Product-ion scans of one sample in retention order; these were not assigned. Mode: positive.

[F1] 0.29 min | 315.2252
#Ion m/z | Int.
315.2268 | 100
221.0340 | 19
220.0680 | 18
286.1357 | 16
255.0101 | 15
257.0262 | 14
181.9661 | 14
100.0392 | 13
206.0625 | 13
225.0826 | 13
263.0627 | 13
209.0269 | 13
282.1805 | 13
192.2469 | 12
273.0752 | 12
204.1245 | 12
253.1390 | 12
138.0578 | 12

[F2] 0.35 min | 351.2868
#Ion m/z | Int.
351.2867 | 100
218.1744 | 53
194.0973 | 27
272.0599 | 26
152.9026 | 25
334.3136 | 24
162.1381 | 23
272.1256 | 21
142.1290 | 21
127.0989 | 19
163.0186 | 18
214.9903 | 18
305.0917 | 18
225.0677 | 18
112.1128 | 17
221.0286 | 17
281.9995 | 17
191.9435 | 16

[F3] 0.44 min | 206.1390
#Ion m/z | Int.
206.1387 | 100
144.0810 | 34
171.1180 | 29
165.9484 | 27
136.0249 | 26
79.9941 | 24
173.0786 | 23
167.1047 | 22
160.0591 | 20
158.1113 | 19
128.9836 | 18
109.0303 | 16
183.0602 | 10
157.9937 | 6

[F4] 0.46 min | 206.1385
#Ion m/z | Int.
206.1421 | 100
164.0440 | 34
176.0471 | 27
188.1208 | 26
148.0155 | 22
100.9928 | 21
166.9754 | 19
189.0181 | 18
189.1302 | 18
186.9553 | 17
169.0856 | 15
169.9770 | 14
112.0263 | 13
159.0535 | 10

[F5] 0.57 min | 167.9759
#Ion m/z | Int.
151.0992 | 100
146.9692 | 65
108.0457 | 59
120.0841 | 49
166.0871 | 49
149.9687 | 48
139.9853 | 46
166.1461 | 40
146.9933 | 35
151.1604 | 18

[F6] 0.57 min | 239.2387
#Ion m/z | Int.
156.0040 | 100
181.0867 | 92
219.1361 | 83
177.1184 | 80
179.1024 | 78
219.0183 | 78
175.1007 | 75
237.2243 | 75
229.9485 | 73
223.1996 | 70
170.9698 | 68
205.0895 | 65
170.9880 | 53
239.2418 | 53
150.1638 | 35
237.0184 | 27
198.9797 | 23

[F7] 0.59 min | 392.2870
#Ion m/z | Int.
149.0288 | 100
167.0503 | 48
181.9957 | 46
311.1812 | 46
169.0005 | 39
230.8971 | 37
224.8917 | 36
355.0988 | 34
357.8681 | 33
159.1090 | 32
303.1043 | 32
241.0367 | 31
390.2151 | 31
279.0635 | 30
364.9580 | 28
373.2625 | 28
213.0746 | 28
346.0665 | 28

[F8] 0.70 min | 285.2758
#Ion m/z | Int.
245.1198 | 100
127.0361 | 97
205.1977 | 91
262.0274 | 90
209.0787 | 86
95.0822 | 78
131.1033 | 72
223.2055 | 69
231.0240 | 69
213.0192 | 66
283.1492 | 66
188.9690 | 64
249.0362 | 60
283.1172 | 57
185.1530 | 50
196.9747 | 43
151.0209 | 10

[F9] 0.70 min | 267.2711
#Ion m/z | Int.
265.1465 | 100
248.0668 | 54
113.9662 | 52
183.1357 | 49
127.1460 | 48
210.9880 | 48
111.1183 | 46
131.0509 | 45
249.1430 | 44
155.0410 | 41
95.0939 | 40
239.1402 | 40
252.2025 | 38
207.0549 | 35
227.0544 | 34
128.9905 | 33
237.0306 | 29
265.0643 | 26

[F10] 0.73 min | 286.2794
#Ion m/z | Int.
242.9373 | 100
142.0411 | 90
103.0733 | 84
106.9479 | 84
271.2003 | 81
155.0360 | 79
129.0967 | 78
286.2815 | 78
267.1712 | 76
244.0210 | 71
152.0546 | 69
241.0581 | 69
242.9807 | 60
101.0628 | 59
193.9946 | 59
215.2090 | 59
249.1398 | 57
257.2079 | 19

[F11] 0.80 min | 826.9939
#Ion m/z | Int.
411.9900 | 100
643.0032 | 92
664.8450 | 85
714.9235 | 85
526.4451 | 79
751.4236 | 79
688.8524 | 75
674.9096 | 74
577.8809 | 72
630.8738 | 72
794.1345 | 68
818.4443 | 64
693.9544 | 60
657.4966 | 58
770.9203 | 55
584.9590 | 53
653.9141 | 49
555.8491 | 38

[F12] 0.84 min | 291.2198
#Ion m/z | Int.
160.1330 | 100
289.2139 | 42
249.1933 | 33
139.0402 | 30
214.8355 | 29
273.2197 | 29
116.1071 | 27
142.1330 | 27
203.0283 | 27
255.1948 | 27
275.2630 | 27
158.1189 | 26
289.1394 | 26
231.0421 | 25
274.9198 | 21
253.1895 | 21
199.0666 | 19
170.0472 | 14

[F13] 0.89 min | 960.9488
#Ion m/z | Int.
165.0704 | 100
423.3125 | 96
684.9404 | 90
349.0008 | 86
852.9555 | 76
197.1143 | 74
567.8923 | 74
573.9932 | 74
571.2597 | 72
719.5444 | 68
833.9002 | 64
922.2655 | 60
614.6884 | 56
782.1169 | 56
947.0950 | 54
782.7627 | 50
606.4271 | 44
957.9682 | 44

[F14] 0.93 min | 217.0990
#Ion m/z | Int.
199.0020 | 100
136.0203 | 98
183.1061 | 92
113.0672 | 91
167.0116 | 91
131.9729 | 85
113.9662 | 81
206.9146 | 81
128.9859 | 77
176.0050 | 74
178.9292 | 70
103.0330 | 68
174.9900 | 68
215.1186 | 64
201.9720 | 53
155.1203 | 43
131.9889 | 38
177.1156 | 23

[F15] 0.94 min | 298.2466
#Ion m/z | Int.
257.2423 | 100
239.2377 | 68
152.0768 | 48
214.9085 | 43
257.1441 | 43
258.2508 | 43
103.8628 | 39
132.1193 | 39
237.2205 | 37
280.9247 | 36
199.1677 | 33
217.1578 | 32
133.1024 | 31
205.0580 | 31
165.0550 | 30
283.2946 | 30
239.0909 | 29
189.1332 | 27

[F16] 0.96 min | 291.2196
#Ion m/z | Int.
160.1339 | 100
289.2952 | 46
126.0935 | 46
140.1107 | 41
113.0588 | 33
232.9943 | 32
273.2231 | 29
194.1749 | 29
235.1714 | 29
247.0648 | 29
227.9640 | 28
286.8396 | 23
287.7436 | 22
289.1294 | 22
192.9815 | 17
235.0829 | 17

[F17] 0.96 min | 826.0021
#Ion m/z | Int.
544.9335 | 100
419.0039 | 95
697.9289 | 93
342.9303 | 88
767.2228 | 88
521.9571 | 85
223.7648 | 76
738.1393 | 76
547.7338 | 73
307.8729 | 68
378.4012 | 61
674.8477 | 59
339.0020 | 54
277.0324 | 44
720.7836 | 39
524.4289 | 24
720.1426 | 24
719.7581 | 17

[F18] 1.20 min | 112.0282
#Ion m/z | Int.
111.0637 | 100

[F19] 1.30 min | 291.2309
#Ion m/z | Int.
160.1343 | 100
291.2277 | 78
177.9482 | 46
274.2249 | 44
275.8907 | 38
142.1265 | 35
255.0962 | 35
230.2170 | 34
206.9317 | 33
140.1124 | 33
271.1328 | 33
289.2090 | 32
151.0673 | 31
214.9113 | 31
289.1834 | 30
276.0990 | 29
132.9004 | 28
271.1971 | 27

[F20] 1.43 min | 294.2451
#Ion m/z | Int.
189.8948 | 100
141.1105 | 68
215.0310 | 65
251.0218 | 64
131.0008 | 62
196.8797 | 62
136.0412 | 59
277.1913 | 57
237.1040 | 54
212.9001 | 51
275.2663 | 51
142.1360 | 49
158.1114 | 49
98.1000 | 47
121.1024 | 47
292.0944 | 47
160.1368 | 46
274.2206 | 45

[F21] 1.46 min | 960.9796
#Ion m/z | Int.
870.1056 | 100
334.8558 | 92
724.9034 | 88
776.1121 | 88
907.6977 | 88
786.8661 | 83
713.7586 | 81
922.0541 | 81
338.8700 | 77
674.2635 | 75
943.4178 | 71
957.9596 | 69
680.1312 | 63
566.1863 | 60
691.9637 | 58
960.9691 | 58
635.8322 | 56
551.8260 | 50

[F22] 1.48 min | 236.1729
#Ion m/z | Int.
236.1703 | 100
139.0801 | 95
211.1238 | 88
192.9842 | 84
123.0792 | 80
193.9946 | 75
217.9327 | 66
221.0343 | 66
81.9946 | 62
190.9795 | 62
80.0440 | 59
174.9742 | 48
182.9552 | 20
195.0994 | 9

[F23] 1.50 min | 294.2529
#Ion m/z | Int.
160.1318 | 100
294.2525 | 49
272.8939 | 36
91.9397 | 35
265.1451 | 34
183.0924 | 32
251.9337 | 32
204.9267 | 31
237.0150 | 31
161.1435 | 29
274.2138 | 29
199.8111 | 28
250.9617 | 28
224.2411 | 27
261.2192 | 27
158.1563 | 27
98.8998 | 26
249.0359 | 25

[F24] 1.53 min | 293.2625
#Ion m/z | Int.
160.1333 | 100
273.2162 | 53
139.0411 | 37
135.9900 | 36
142.1241 | 34
291.1561 | 32
140.1089 | 31
184.0793 | 30
277.2275 | 30
76.9811 | 29
106.9313 | 28
251.0374 | 28
159.1665 | 27
251.1383 | 25
161.1359 | 25
252.9835 | 24
291.2410 | 24
174.0066 | 20

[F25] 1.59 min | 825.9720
#Ion m/z | Int.
825.9684 | 100
764.9642 | 18
369.1097 | 17
504.8717 | 17
534.8666 | 17
396.8703 | 16
752.1603 | 15
823.6450 | 13
606.7997 | 13
535.8152 | 12
743.2629 | 12
625.0788 | 12
633.8164 | 11
615.9967 | 10
677.9790 | 10
693.9440 | 10
262.0113 | 8
822.6172 | 6

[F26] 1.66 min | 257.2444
#Ion m/z | Int.
257.2419 | 100
239.1554 | 46
116.1049 | 31
115.0565 | 30
195.1216 | 29
185.9309 | 29
103.0754 | 27
169.9641 | 27
247.1272 | 27
212.0066 | 26
190.1334 | 25
159.1454 | 24
228.1051 | 24
237.9014 | 24
184.9905 | 24
241.1415 | 23
218.8738 | 22
220.2125 | 22

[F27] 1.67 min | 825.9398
#Ion m/z | Int.
245.8961 | 100
282.9362 | 82
739.5615 | 80
198.9486 | 63
247.8880 | 59
141.0278 | 53
191.9571 | 53
743.9084 | 53
254.9245 | 51
376.8231 | 51
114.9861 | 50
337.8982 | 50
194.1997 | 49
340.7922 | 45
693.9412 | 43
542.0937 | 41
263.9670 | 39
581.9592 | 39

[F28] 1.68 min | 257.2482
#Ion m/z | Int.
257.2490 | 100
101.0629 | 64
100.9289 | 62
188.0018 | 52
186.9282 | 51
184.0066 | 48
137.1297 | 47
192.1833 | 46
193.9863 | 43
239.1504 | 43
214.1360 | 38
255.2393 | 36
241.0891 | 35
151.0967 | 31
152.9542 | 30
127.1527 | 29
255.1407 | 25
247.9633 | 23

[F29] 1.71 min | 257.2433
#Ion m/z | Int.
257.2420 | 100
255.2775 | 38
131.0031 | 35
222.9202 | 27
193.1308 | 24
196.1042 | 22
186.9691 | 20
171.1415 | 20
105.8948 | 19
231.1662 | 18
207.0091 | 18
187.0316 | 18
159.8805 | 17
166.9782 | 17
215.1157 | 17
219.0182 | 17
187.0616 | 16
239.1586 | 16

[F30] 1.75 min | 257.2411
#Ion m/z | Int.
257.2444 | 100
183.0953 | 50
175.1137 | 46
215.0806 | 37
255.2774 | 34
195.1021 | 32
215.2017 | 31
140.0629 | 31
239.1678 | 31
217.0288 | 30
239.1370 | 14

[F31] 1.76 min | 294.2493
#Ion m/z | Int.
160.1326 | 100
160.1523 | 41
281.0481 | 38
161.1360 | 33
274.2141 | 29
259.9312 | 23
109.0636 | 16
222.9944 | 14
277.1284 | 8

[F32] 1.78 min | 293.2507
#Ion m/z | Int.
160.1347 | 100
140.1092 | 79
135.0842 | 71
291.0775 | 69
291.2345 | 66
179.0649 | 61
255.0803 | 58
100.9928 | 57
252.1076 | 57
137.0225 | 55
140.0417 | 51
254.8610 | 51
207.0291 | 50
228.0571 | 50
273.2169 | 50
142.1242 | 49
209.9428 | 49
188.8568 | 46

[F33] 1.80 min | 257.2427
#Ion m/z | Int.
164.9982 | 100
121.1024 | 83
223.0063 | 80
189.0510 | 77
113.9662 | 75
220.0856 | 75
184.9959 | 72
199.0918 | 70
103.0754 | 69
219.2152 | 61
241.0365 | 58
126.0667 | 56
195.0577 | 56
214.9318 | 55
137.1227 | 53
187.1595 | 50
195.0938 | 50
202.0314 | 48

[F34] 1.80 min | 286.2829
#Ion m/z | Int.
109.1031 | 100
115.0928 | 89
103.0774 | 85
269.1820 | 82
92.0581 | 79
142.9439 | 79
239.8330 | 77
135.0495 | 74
113.0630 | 72
225.7637 | 70
77.9516 | 69
238.2177 | 64
165.1675 | 59
269.2702 | 59
284.1729 | 51
187.1732 | 49
177.9084 | 44
272.2239 | 38

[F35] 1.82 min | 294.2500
#Ion m/z | Int.
160.1350 | 100
160.9920 | 34
197.0583 | 31
259.8188 | 30
166.0638 | 29
248.9795 | 27
278.1694 | 25
148.0470 | 24
181.2123 | 24
274.2238 | 24
274.8701 | 24
161.1345 | 23
279.0398 | 23
253.8801 | 22
255.2295 | 22
140.1123 | 22
276.0724 | 21
103.1016 | 20

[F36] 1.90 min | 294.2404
#Ion m/z | Int.
160.1376 | 100
254.0801 | 77
202.1219 | 71
234.9790 | 71
238.9001 | 71
253.0945 | 69
216.0389 | 58
255.7450 | 55
272.8876 | 54
216.8018 | 51
274.2206 | 50
136.9456 | 47
140.0417 | 46
195.9592 | 42
252.2088 | 35
191.0291 | 28
142.1218 | 27
202.9375 | 21

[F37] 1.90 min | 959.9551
#Ion m/z | Int.
959.9646 | 100
958.0219 | 23
538.9429 | 22
728.9382 | 22
621.9232 | 20
435.1081 | 19
447.3352 | 19
883.3994 | 19
474.8831 | 18
760.9567 | 18
874.4549 | 17
957.9541 | 17
901.2336 | 16
547.8127 | 16
853.9961 | 16
245.0854 | 15
768.5129 | 15
854.9618 | 15

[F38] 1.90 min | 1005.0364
#Ion m/z | Int.
943.9867 | 100
489.0736 | 43
319.9416 | 42
279.8217 | 39
946.0908 | 32
944.9869 | 31
812.1310 | 30
574.7468 | 29
454.9480 | 26
828.2089 | 26
759.4642 | 24
919.6021 | 23
263.1722 | 22
788.8993 | 19
585.6619 | 19
939.7963 | 17
948.1425 | 16
555.1032 | 14

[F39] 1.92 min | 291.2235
#Ion m/z | Int.
291.2242 | 100
273.2236 | 80
102.0938 | 79
144.9878 | 73
140.1053 | 67
246.0365 | 67
273.0782 | 67
288.9972 | 66
289.1478 | 64
160.1326 | 57
143.9927 | 56
123.0392 | 54
289.2036 | 51
273.9998 | 47
247.0615 | 44
180.9821 | 43
158.9934 | 40
252.8665 | 37

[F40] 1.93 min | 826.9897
#Ion m/z | Int.
754.0988 | 100
480.8736 | 88
398.8828 | 86
435.8556 | 84
824.9874 | 70
721.7506 | 66
656.9148 | 64
575.3193 | 58
585.9700 | 58
749.8912 | 58
288.8450 | 48
783.9155 | 48
626.4526 | 28
694.5572 | 26
346.3179 | 10

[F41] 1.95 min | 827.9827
#Ion m/z | Int.
825.9668 | 100
733.9165 | 30
635.7816 | 29
745.8364 | 28
279.1362 | 26
444.8508 | 25
674.9196 | 25
767.7128 | 25
733.0057 | 23
530.0353 | 21
449.8894 | 17
758.5209 | 17
583.9387 | 16
823.6103 | 16
548.7305 | 15
441.3069 | 14
620.8464 | 14
701.3130 | 14

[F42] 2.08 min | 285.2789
#Ion m/z | Int.
285.2785 | 100
283.1515 | 29
195.0631 | 17
269.2570 | 16
172.0929 | 15
223.0890 | 15
244.9980 | 15
283.2542 | 15
266.2610 | 15
173.1519 | 14
235.0521 | 14
87.9165 | 13
200.1742 | 13
171.1361 | 13
261.2160 | 13
197.0471 | 12
247.1834 | 12
207.0976 | 12

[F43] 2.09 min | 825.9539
#Ion m/z | Int.
825.9547 | 100
645.0380 | 43
510.7506 | 37
384.9559 | 36
321.9308 | 32
254.9371 | 32
659.8199 | 32
230.8876 | 31
561.9225 | 31
245.8936 | 30
471.9254 | 29
369.9587 | 28
360.8894 | 27
439.0354 | 27
671.9085 | 25
153.0057 | 24
339.8926 | 24
265.9039 | 24

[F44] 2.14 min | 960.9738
#Ion m/z | Int.
889.4658 | 100
698.9692 | 89
809.9595 | 85
456.4684 | 84
951.6131 | 84
853.6637 | 82
921.9985 | 75
455.1810 | 73
957.9831 | 73
662.3526 | 71
813.2705 | 71
856.3347 | 67
910.0724 | 65
959.0498 | 65
676.8179 | 62
956.0200 | 62
497.1869 | 60
885.4699 | 55

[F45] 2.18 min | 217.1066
#Ion m/z | Int.
217.1044 | 100
168.0701 | 37
157.0993 | 36
201.1072 | 29
158.1587 | 28
165.9663 | 28
128.9881 | 24
143.0699 | 24
211.0108 | 24
215.0920 | 22
177.9374 | 20
168.9122 | 20
143.0270 | 18
194.9408 | 16
199.9546 | 16
132.0025 | 16

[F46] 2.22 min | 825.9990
#Ion m/z | Int.
627.6483 | 100
751.6302 | 88
583.9193 | 74
822.0173 | 74
614.0762 | 72
823.0504 | 70
444.1584 | 67
684.3254 | 67
471.1172 | 60
693.9538 | 58
734.4232 | 58
536.4045 | 56
626.8010 | 56
636.1126 | 56
466.0425 | 53
522.9345 | 49
426.2079 | 47
493.1748 | 47

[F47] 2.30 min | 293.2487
#Ion m/z | Int.
160.1316 | 100
76.1002 | 47
116.1070 | 38
161.1385 | 38
175.0346 | 37
235.0308 | 37
140.1099 | 36
253.2558 | 35
111.0113 | 35
273.2179 | 34
136.0806 | 33
121.0213 | 27
235.1681 | 27
196.9996 | 26
199.0215 | 26
145.0093 | 25
157.9362 | 25
245.0230 | 23

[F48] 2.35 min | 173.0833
#Ion m/z | Int.
171.1014 | 100
173.0804 | 69
153.1657 | 29
127.0732 | 27
158.1187 | 27
170.9591 | 25
98.0940 | 21
155.9292 | 21
146.0199 | 20
159.0359 | 19
171.0589 | 19
89.9715 | 17
129.0513 | 16
155.1424 | 13
129.0672 | 9

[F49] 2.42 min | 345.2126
#Ion m/z | Int.
185.0809 | 100
141.1104 | 39
211.0658 | 38
163.0387 | 36
312.1650 | 36
187.1104 | 35
82.0702 | 34
153.0603 | 32
154.0611 | 32
110.8414 | 31
214.1154 | 30
139.0401 | 29
309.1659 | 29
110.0427 | 28
286.2901 | 27
285.2798 | 26
305.2870 | 25
345.2149 | 24

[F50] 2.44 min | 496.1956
#Ion m/z | Int.
185.0803 | 100
317.1210 | 57
227.0870 | 55
309.9467 | 52
399.7852 | 47
281.1054 | 44
153.0574 | 43
265.0737 | 40
303.0933 | 39
347.1246 | 38
204.0957 | 37
435.3485 | 37
198.0988 | 36
273.0616 | 36
260.0721 | 33
435.4648 | 33
316.0589 | 33
209.0755 | 32

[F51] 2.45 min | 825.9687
#Ion m/z | Int.
825.9599 | 100
673.0282 | 29
782.2274 | 27
702.9791 | 27
337.7349 | 24
460.9652 | 24
698.6642 | 24
774.4876 | 23
530.2092 | 21
777.5534 | 21
804.5201 | 21
799.8305 | 20
560.9651 | 19
493.1747 | 19
720.2271 | 18
731.4059 | 18
540.9401 | 16
746.0751 | 16

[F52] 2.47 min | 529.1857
#Ion m/z | Int.
529.1893 | 100
358.0706 | 56
291.0881 | 55
275.1042 | 53
435.1324 | 53
158.9330 | 52
227.9275 | 52
526.1886 | 51
355.1392 | 49
463.3481 | 47
330.1450 | 46
522.7294 | 46
297.0843 | 45
192.8623 | 44
413.2749 | 44
339.0674 | 43
390.9293 | 41
419.0032 | 41

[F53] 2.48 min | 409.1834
#Ion m/z | Int.
409.1840 | 100
379.0975 | 52
227.0750 | 37
248.1321 | 35
323.2279 | 35
120.0860 | 32
231.0991 | 32
221.0724 | 30
105.0382 | 29
360.1937 | 27
262.0527 | 27
339.2101 | 27
393.1003 | 27
407.0116 | 27
233.9487 | 25
386.2412 | 24
115.0393 | 22
299.1424 | 22

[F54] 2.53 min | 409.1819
#Ion m/z | Int.
409.1880 | 100
324.1093 | 30
313.7213 | 29
392.1309 | 28
136.0574 | 26
292.9351 | 26
227.1143 | 25
252.0792 | 25
129.1012 | 24
295.1255 | 24
323.2428 | 23
371.2040 | 23
393.2667 | 23
268.0893 | 21
407.2045 | 21
232.9456 | 21
314.0210 | 21
346.9812 | 21

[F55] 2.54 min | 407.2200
#Ion m/z | Int.
220.0383 | 100
226.1496 | 77
320.1089 | 75
216.8910 | 73
207.0004 | 67
387.1576 | 66
219.1301 | 64
330.0623 | 63
370.1389 | 60
343.1587 | 58
349.1718 | 56
215.1331 | 49
347.2110 | 49
274.8273 | 48
396.1649 | 48
207.0520 | 47
237.1040 | 47
192.9206 | 44

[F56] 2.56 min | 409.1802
#Ion m/z | Int.
389.1649 | 100
399.1212 | 83
257.9360 | 76
323.9551 | 75
379.1019 | 73
252.0633 | 71
162.1480 | 70
239.1492 | 68
363.4421 | 68
407.3896 | 67
294.9138 | 65
110.0989 | 63
184.0713 | 60
197.0360 | 60
319.8738 | 60
321.2100 | 60
371.0007 | 60
249.0675 | 57

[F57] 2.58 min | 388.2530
#Ion m/z | Int.
371.2273 | 100
207.1383 | 83
372.2307 | 35
172.9790 | 20
137.0992 | 18
221.1439 | 18
265.1612 | 18
309.9046 | 18
386.2013 | 17
149.0267 | 17
348.7551 | 17
310.0307 | 16
233.0578 | 15
95.0821 | 15
161.1308 | 14
203.0309 | 14
232.9545 | 14
241.0888 | 14

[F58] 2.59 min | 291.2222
#Ion m/z | Int.
142.1240 | 100
216.8878 | 88
274.2342 | 78
209.1273 | 77
114.0978 | 72
275.0085 | 71
146.1189 | 70
273.2128 | 65
289.1912 | 65
211.0629 | 61
289.2138 | 61
99.0839 | 59
137.0573 | 59
139.9568 | 59
264.1317 | 59
160.1335 | 55
218.9089 | 55
289.1193 | 55

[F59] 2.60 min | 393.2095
#Ion m/z | Int.
393.2093 | 100
149.0239 | 44
167.0343 | 19
214.0659 | 19
259.9333 | 18
269.8515 | 17
333.1387 | 17
191.0618 | 16
248.8695 | 16
264.1025 | 15
297.9769 | 15
193.0255 | 14
390.9373 | 14
265.0381 | 14
163.0768 | 13
348.0753 | 12
260.1299 | 12
308.0471 | 12

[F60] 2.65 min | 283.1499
#Ion m/z | Int.
281.1335 | 100
129.0762 | 75
210.8577 | 75
122.1030 | 72
147.9888 | 72
248.0978 | 71
201.1214 | 63
139.1129 | 61
281.1747 | 61
251.0846 | 60
153.1288 | 56
133.0495 | 55
187.1131 | 55
163.0463 | 53
267.0994 | 53
210.0666 | 52
149.0268 | 51
191.1829 | 49

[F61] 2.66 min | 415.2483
#Ion m/z | Int.
413.2539 | 100
413.2776 | 94
363.0361 | 48
367.1047 | 46
312.3091 | 43
202.1019 | 38
323.9298 | 38
177.1234 | 37
214.1125 | 36
307.2164 | 36
124.9918 | 33
158.0887 | 31
301.1355 | 30
367.9784 | 30
398.2428 | 29
215.9071 | 28
291.1493 | 28
343.2321 | 28

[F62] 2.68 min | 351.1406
#Ion m/z | Int.
351.1389 | 100
209.0121 | 61
291.0948 | 61
307.0384 | 55
328.2421 | 50
298.9326 | 49
97.0285 | 45
278.0829 | 45
281.7789 | 36
223.9282 | 34
253.0973 | 33
343.2283 | 24
283.8438 | 21
349.1788 | 13

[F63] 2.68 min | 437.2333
#Ion m/z | Int.
437.2372 | 100
349.1305 | 45
211.0686 | 34
394.0559 | 34
311.0582 | 30
363.3394 | 30
435.1656 | 29
329.0972 | 29
231.0659 | 28
318.8386 | 28
335.9742 | 28
404.0621 | 28
81.0906 | 27
271.0362 | 27
122.1007 | 27
417.2737 | 27
420.1323 | 27
246.8892 | 26

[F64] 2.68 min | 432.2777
#Ion m/z | Int.
415.2538 | 100
341.2549 | 50
267.0570 | 48
268.0759 | 45
432.2819 | 42
264.9797 | 41
157.0469 | 38
387.2315 | 37
177.0518 | 35
371.2189 | 35
146.9785 | 34
178.1179 | 34
417.2533 | 34
107.0486 | 33
330.0799 | 33
177.1101 | 32
397.2385 | 31
85.0186 | 30

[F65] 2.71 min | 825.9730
#Ion m/z | Int.
825.9670 | 100
823.5814 | 27
742.6058 | 25
582.9338 | 21
759.1236 | 21
478.2671 | 20
267.0865 | 19
569.1872 | 19
313.1327 | 18
639.0623 | 18
267.1613 | 18
629.1748 | 17
689.7137 | 17
277.0619 | 17
794.1337 | 17
539.2105 | 17
557.8021 | 17
351.1490 | 16

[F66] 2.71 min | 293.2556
#Ion m/z | Int.
160.1361 | 100
249.0737 | 63
250.0734 | 47
275.2265 | 45
207.0661 | 42
142.1241 | 41
161.1410 | 38
274.2158 | 38
97.9935 | 37
134.0314 | 37
224.1487 | 34
291.0848 | 32
273.2228 | 30
208.9605 | 29
111.0783 | 29
291.2241 | 29
107.0878 | 28
202.0057 | 28

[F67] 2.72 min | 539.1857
#Ion m/z | Int.
539.1898 | 100
480.4685 | 37
194.0694 | 27
537.6313 | 26
151.0477 | 25
119.0503 | 23
317.1426 | 22
464.8533 | 22
240.2461 | 22
467.1732 | 22
523.2623 | 22
195.2355 | 21
421.9785 | 21
440.0619 | 21
281.1481 | 19
199.0552 | 19
386.0070 | 18
535.2346 | 18

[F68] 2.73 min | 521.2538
#Ion m/z | Int.
521.2604 | 100
519.1392 | 29
438.1102 | 24
210.1734 | 22
489.4827 | 21
329.1047 | 19
372.0556 | 19
490.4959 | 19
391.9928 | 16
433.0389 | 14
266.9240 | 13
502.5309 | 13
268.0827 | 13
476.2500 | 13
283.1505 | 12
292.9145 | 11
233.0762 | 11
318.1854 | 11

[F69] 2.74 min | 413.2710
#Ion m/z | Int.
413.2657 | 100
360.7194 | 40
366.8609 | 38
346.7438 | 37
373.1965 | 31
286.1017 | 30
411.2024 | 30
301.1425 | 30
221.1378 | 29
230.0720 | 29
341.1118 | 28
323.0208 | 27
323.2346 | 27
295.0813 | 24
326.1130 | 24
411.1015 | 24
272.9795 | 21
351.0335 | 21

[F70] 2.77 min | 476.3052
#Ion m/z | Int.
459.2772 | 100
460.2754 | 72
476.3044 | 64
265.9104 | 55
302.1483 | 45
415.2534 | 44
252.1349 | 43
131.0690 | 42
251.1446 | 40
295.0402 | 38
177.1208 | 38
382.0796 | 38
413.2537 | 36
456.9411 | 36
153.0599 | 35
297.1462 | 34
265.1654 | 33
464.5143 | 33

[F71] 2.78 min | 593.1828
#Ion m/z | Int.
593.1841 | 100
562.0876 | 31
590.9954 | 31
129.1056 | 30
573.1443 | 29
511.2500 | 28
250.0766 | 25
271.1216 | 25
398.9700 | 23
365.0144 | 23
576.1785 | 22
366.1560 | 22
532.9669 | 22
570.3796 | 22
577.2539 | 20
351.1453 | 20
434.2033 | 20
551.3394 | 20

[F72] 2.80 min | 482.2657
#Ion m/z | Int.
482.2693 | 100
233.0640 | 61
391.1224 | 51
290.9355 | 45
104.1103 | 42
201.0452 | 39
267.1776 | 38
287.1292 | 37
283.1102 | 37
315.1338 | 36
98.9414 | 34
443.2111 | 34
300.7040 | 33
460.9953 | 33
463.1514 | 33
435.0580 | 32
480.5200 | 32
320.1087 | 31

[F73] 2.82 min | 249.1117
#Ion m/z | Int.
249.1118 | 100
187.0724 | 20
204.0503 | 15
157.0720 | 14
120.0534 | 13
172.0826 | 13
191.0840 | 12
133.0059 | 12
246.9958 | 11
171.0789 | 11
247.0208 | 11
171.0451 | 10
247.1115 | 10
75.1087 | 10
189.1139 | 10
231.1087 | 10
113.0968 | 10
219.1005 | 10

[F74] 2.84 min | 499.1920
#Ion m/z | Int.
499.1924 | 100
267.1614 | 26
151.0404 | 23
450.2821 | 23
185.0798 | 21
271.0922 | 21
313.0801 | 21
238.2822 | 20
181.0517 | 19
199.0581 | 18
320.0982 | 17
442.1100 | 16
299.1188 | 16
497.1519 | 15
295.0887 | 15
348.3504 | 15
444.0873 | 15
136.0853 | 15

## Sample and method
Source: Homo sapiens
Mass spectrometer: maXis
Preparation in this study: Moist swabs (50% ethanol), extracted in ethanol-water (1:1); reverse-phase C18 LC, ESI positive, Bruker maXis Impact MS/MS.
Clinical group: healthy
Extract: ethanol-water (1:1)
Material: skin swab
Method: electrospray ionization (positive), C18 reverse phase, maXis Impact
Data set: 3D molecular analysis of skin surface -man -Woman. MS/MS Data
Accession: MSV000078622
